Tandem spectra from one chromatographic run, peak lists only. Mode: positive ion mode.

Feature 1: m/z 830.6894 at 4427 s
strong (>30%): 183.999
weak (<5%): 812.901 647.749 184.978 812.203 813.825

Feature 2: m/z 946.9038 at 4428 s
strong (>30%): 929.072 930.107
medium (5-30%): 889.379 887.671 912.025 905.127 844.848 917.008 835.133 911.033 852.938 673.715 867.269 858.935 909.302 645.492 654.406 920.512 903.936 687.856 746.214 909.995 662.749 917.960 648.162 872.088 905.905
weak (<5%): 478.869 346.925 617.665 849.689 592.446 578.046 636.868 598.407 765.880

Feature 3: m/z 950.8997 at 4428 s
strong (>30%): 677.634 551.495
medium (5-30%): 663.619 691.649 95.084 537.479 565.511 109.100 649.604 239.233 97.100 705.666 123.115 111.115 137.130 184.070
weak (<5%): 125.131 579.523 523.464 151.146 313.269 695.614 593.542 509.454 563.527 221.222 845.881 769.781 427.355 531.512 179.175 132.068 868.333 145.860 655.989 459.278

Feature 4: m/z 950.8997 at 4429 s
strong (>30%): 677.712 663.670 691.690
medium (5-30%): 551.531 537.514 669.745 565.613 705.831 649.637 647.803 695.680 585.490
weak (<5%): 673.731 523.532 593.635 579.575 621.673 932.709 563.629 607.710 635.744 838.993 641.424 509.561

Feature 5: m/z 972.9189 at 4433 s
strong (>30%): 955.632
medium (5-30%): 673.759 954.031 956.393 449.916 931.221 674.810 912.939 718.525 786.949 635.268 641.289 898.000 775.439 915.485 905.911 942.936 912.207 704.788
weak (<5%): 871.456 656.368 485.553 651.802 571.695 727.468 716.446 755.398 774.809 929.271 396.319 928.043 678.130 917.006 589.716 717.877 763.734

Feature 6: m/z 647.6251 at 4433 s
strong (>30%): 97.100 111.115
medium (5-30%): 95.084 109.100 647.626 123.115 125.131 135.115 121.100 137.131
weak (<5%): 239.233 297.274 151.146 349.341 149.130 441.287 93.068 373.376 165.162 265.249 99.115 257.245 391.395 644.447 163.147 265.114 126.098 102.069 201.039 312.279 276.715 95.869

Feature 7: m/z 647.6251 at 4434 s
strong (>30%): 391.369 373.359
medium (5-30%): 629.578 345.417 289.281 225.233 591.474 441.339 247.257
weak (<5%): 205.197 611.479 263.270 309.293 587.479 261.220 265.178 179.071 303.366 335.275 163.104 193.046 233.181 219.146 317.309 630.475 191.144 589.290 151.172 349.368 321.280 279.223 307.354 153.132 297.161 239.194 211.181

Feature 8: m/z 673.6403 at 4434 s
strong (>30%): 97.100 111.115
medium (5-30%): 95.084 109.100 673.641 125.131 123.115 121.099 135.115 265.249 137.130 247.238
weak (<5%): 149.130 323.289 151.146 107.084 391.388 165.161 93.069 373.378 163.146 177.161 179.176 191.178 133.084 139.146 205.192 275.269

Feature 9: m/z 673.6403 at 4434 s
strong (>30%): 391.456 373.368 655.572
medium (5-30%): 656.485 289.335 613.371 460.475 247.204 151.113 261.221 459.315
weak (<5%): 615.517 163.152 321.369 501.777 374.409 345.372 558.223 573.727 275.325 486.232 543.459 536.927 303.164 379.356 441.429 637.364 617.512 483.188 602.644 614.662 179.076 326.406 580.464 363.238 219.231

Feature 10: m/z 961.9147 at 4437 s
strong (>30%): 944.996 961.907
medium (5-30%): 926.925 943.974 662.921 578.636 661.751
weak (<5%): 688.747 885.924 904.202 901.712 660.757 751.422 606.635 690.806 902.713 883.766 831.737 577.414 685.342 663.815 828.615 938.359 267.090 778.668 866.075 848.775 631.525 891.856 550.447 925.878 741.575 921.913 876.862 478.389 906.006

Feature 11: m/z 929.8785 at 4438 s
strong (>30%): 673.780 647.642
medium (5-30%): 577.621 911.558 563.626 673.013 701.743 920.303 391.411 321.285 913.054
weak (<5%): 675.946 648.466 869.821 893.926 912.402 591.618 870.610 889.778 687.841 895.222 894.617 548.560 645.765 405.411 902.097 593.464 866.924 619.645 655.740 259.032 871.665 881.710 886.114 903.532 493.579

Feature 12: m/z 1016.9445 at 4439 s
strong (>30%): 717.665 605.542 689.634 603.526
medium (5-30%): 715.650 95.084 631.557 743.681 265.249 109.100 97.100 123.115 121.099 633.573 135.115 577.510 111.115 377.373 247.239 149.130 661.603
weak (<5%): 293.279 687.618 137.130 390.029 151.146 339.285 107.084 745.695 239.233 125.131 163.146 165.161 267.264 93.069 349.341

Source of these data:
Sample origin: Homo sapiens
Mass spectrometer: LTQ Orbitrap Velos
This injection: extract: MPLEx chloroform/methanol, organic phase (lipids); material: cultured lung cells, lipid extract; treatment: mock infection; strain: Calu-3; method: lipidomics LC-MS/MS, positive mode, C18 column, LTQ Orbitrap Velos; time: 0 h
Title: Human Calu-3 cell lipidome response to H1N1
